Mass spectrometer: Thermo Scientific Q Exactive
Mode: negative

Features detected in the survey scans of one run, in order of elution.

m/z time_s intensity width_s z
226.801 924 3.0e4 7 -
156.998 925 1.2e5 2 -
213.015 925 6.0e4 367 -
205.072 925 5.7e4 25 -
224.803 925 4.7e4 15 -
161.045 926 1.1e5 22 -
140.963 926 1.7e5 13 -
165.019 926 1.2e5 72 -
189.077 926 3.9e4 29 -
299.006 926 3.5e4 14 -
116.035 927 3.2e5 2 -
95.025 927 2.5e5 14 -
131.071 927 2.3e5 9 -
112.041 927 2.1e5 2 -
126.056 927 1.9e5 9 -
92.975 927 1.8e5 2 -
137.036 927 1.7e5 14 -
171.066 927 1.6e5 12 -
118.041 927 1.6e5 14 -
92.034 927 1.5e5 2 -
145.087 927 1.2e5 9 -
184.098 927 1.1e5 15 -
118.051 927 1.1e5 2 -
110.025 927 1.1e5 3 -
122.025 927 1.0e5 9 -
165.078 927 1.0e5 5 -
72.993 927 7.1e4 2 -
88.004 927 7.0e4 7 -
139.051 927 6.4e4 10 -
86.025 927 6.3e4 10 -
83.049 927 6.1e4 12 -
219.087 927 6.1e4 19 -
83.001 927 5.9e4 8 -
164.035 927 5.5e4 18 -
94.972 927 5.4e4 7 -
166.087 927 4.5e4 9 -
143.035 927 4.2e4 22 -
153.017 927 4.0e4 3 -
140.035 927 4.0e4 15 -
170.082 927 3.4e4 17 -
156.067 927 3.3e4 44 -
168.067 927 3.1e4 35 -
253.144 927 3.0e4 9 -
305.161 927 3.0e4 18 -
154.051 927 3.0e4 19 -
153.092 927 2.9e4 13 -
127.051 927 4.9e4 30 -
314.946 928 3.8e4 23 -
141.070 929 2.1e5 12 -
174.955 929 4.7e4 61 -
155.947 929 3.4e4 36 -
297.243 930 2.8e5 2 1
125.036 930 2.6e5 5 -
271.228 930 2.3e5 2 -
156.024 930 2.0e5 2 -
136.040 930 1.9e5 4 -
82.041 930 1.9e5 16 -
213.150 930 1.7e5 5 -
299.202 930 1.6e5 2 -
108.046 930 1.5e5 7 -
391.021 930 1.5e5 2 -
137.072 930 1.5e5 2 -
281.249 930 1.4e5 2 -
151.051 930 1.4e5 8 -
148.063 930 1.4e5 3 -
303.233 930 1.4e5 2 -
97.041 930 1.4e5 15 -
132.057 930 1.4e5 5 -
138.067 930 1.4e5 2 -
185.072 930 1.3e5 2 -
165.067 930 1.3e5 4 -
185.118 930 1.3e5 10 -
150.056 930 1.2e5 8 -
144.045 930 1.1e5 7 -
128.045 930 1.0e5 2 -
164.072 930 1.0e5 9 -
118.030 930 1.0e5 4 -
150.067 930 1.0e5 2 -
255.197 930 9.9e4 7 -
299.259 930 9.6e4 5 -
149.061 930 9.4e4 2 -
279.233 930 9.2e4 2 -
199.134 930 8.7e4 9 -
112.051 930 8.2e4 5 -
110.036 930 8.1e4 19 -
147.068 930 8.1e4 2 -
88.040 930 7.9e4 31 -
137.061 930 7.8e4 2 -
301.217 930 7.4e4 4 -
224.166 930 7.2e4 5 -
153.067 930 6.9e4 9 -
253.217 930 6.9e4 2 -
196.994 930 6.6e4 41 -
173.957 930 6.5e4 85 -
153.103 930 6.1e4 2 -
92.025 930 5.7e4 15 -
166.099 930 5.7e4 5 -
109.030 930 5.6e4 5 -
121.072 930 5.6e4 9 -
137.082 930 5.5e4 2 -
241.181 930 5.5e4 7 -
154.087 930 5.3e4 8 -
352.213 930 5.2e4 10 -
122.061 930 5.2e4 19 -
139.020 930 5.1e4 7 -
168.078 930 5.0e4 4 -
155.046 930 5.0e4 10 -
168.103 930 4.7e4 10 -
193.098 930 4.7e4 3 -
161.082 930 4.3e4 5 -
151.088 930 4.2e4 6 -
257.139 930 4.2e4 16 -
180.078 930 4.2e4 7 -
166.051 930 4.1e4 9 -
169.062 930 4.0e4 13 -
83.050 930 3.9e4 6 -
105.046 930 3.8e4 7 -
113.036 930 3.8e4 19 -
91.030 930 3.7e4 7 -
174.067 930 3.6e4 4 -
221.067 930 3.6e4 37 -
115.051 930 3.3e4 13 -
202.072 930 3.0e4 16 -
202.029 930 3.0e4 25 -
239.129 930 3.0e4 21 -
194.093 930 3.0e4 7 -
154.947 930 2.8e5 85 -
141.071 930 1.5e5 4 -
127.001 930 1.3e5 13 -
124.040 930 1.2e5 8 -
100.004 930 1.1e5 9 -
159.103 930 9.9e4 8 -
127.997 930 6.7e4 9 -
134.865 930 6.7e4 15 -
142.051 930 5.8e4 16 -
152.047 930 4.9e4 5 -
196.073 930 4.6e4 5 -
128.035 931 2.5e5 15 -
130.051 931 1.9e5 3 -
144.067 931 1.7e5 4 -
92.034 931 1.6e5 2 -
118.051 931 1.1e5 2 -
90.028 931 9.8e4 4 -
133.051 931 8.4e4 29 -
127.015 931 7.2e4 4 -
116.973 931 7.0e4 4 -
99.009 931 6.1e4 13 -
89.051 931 4.9e4 5 -
102.020 931 4.9e4 4 -
112.999 931 3.5e4 9 -
128.072 931 3.4e4 3 -
144.030 931 3.4e4 8 -
112.015 931 3.2e4 8 -
217.836 932 5.4e4 10 -
505.988 932 3.3e4 13 -
125.055 932 1.6e5 5 -
158.082 932 1.5e5 4 -
173.082 932 1.1e5 12 -
172.098 932 9.9e4 4 -
191.056 932 9.3e4 18 -
173.118 932 8.5e4 5 -
166.062 932 7.7e4 7 -
127.077 932 6.7e4 8 -
215.051 932 5.4e4 13 -
186.113 932 4.6e4 4 -
176.058 932 4.3e4 4 -
155.108 932 4.3e4 5 -
227.129 932 4.2e4 8 -
213.113 932 4.1e4 8 -
313.931 932 4.0e4 6 -
140.072 932 3.7e4 4 -
237.950 932 3.1e4 4 -
162.020 932 3.1e4 8 -
129.019 933 1.1e5 28 -
99.926 933 2.0e5 7 -
215.838 933 1.4e5 10 -
98.972 933 8.9e4 6 -
173.009 933 7.3e4 11 -
177.040 933 6.7e4 21 -
298.931 933 5.9e4 19 -
115.004 933 5.3e4 23 -
189.040 933 4.8e4 23 -
175.025 933 4.2e4 20 -
219.051 933 3.5e4 8 -
194.030 934 2.8e5 11 -
158.939 934 1.8e5 23 -
96.976 934 1.6e5 15 -
117.929 934 1.6e5 6 -
198.918 934 9.4e4 9 -
336.887 934 8.8e4 10 -
114.934 934 7.3e4 7 -
179.056 934 6.0e4 19 -
205.035 934 5.6e4 10 -
254.959 934 4.7e4 13 -
161.914 934 4.2e4 6 -
118.927 934 4.2e4 5 -
98.956 934 4.2e4 59 -
165.040 934 3.3e4 29 -
272.883 935 3.1e5 5 -
216.928 935 2.9e5 9 -
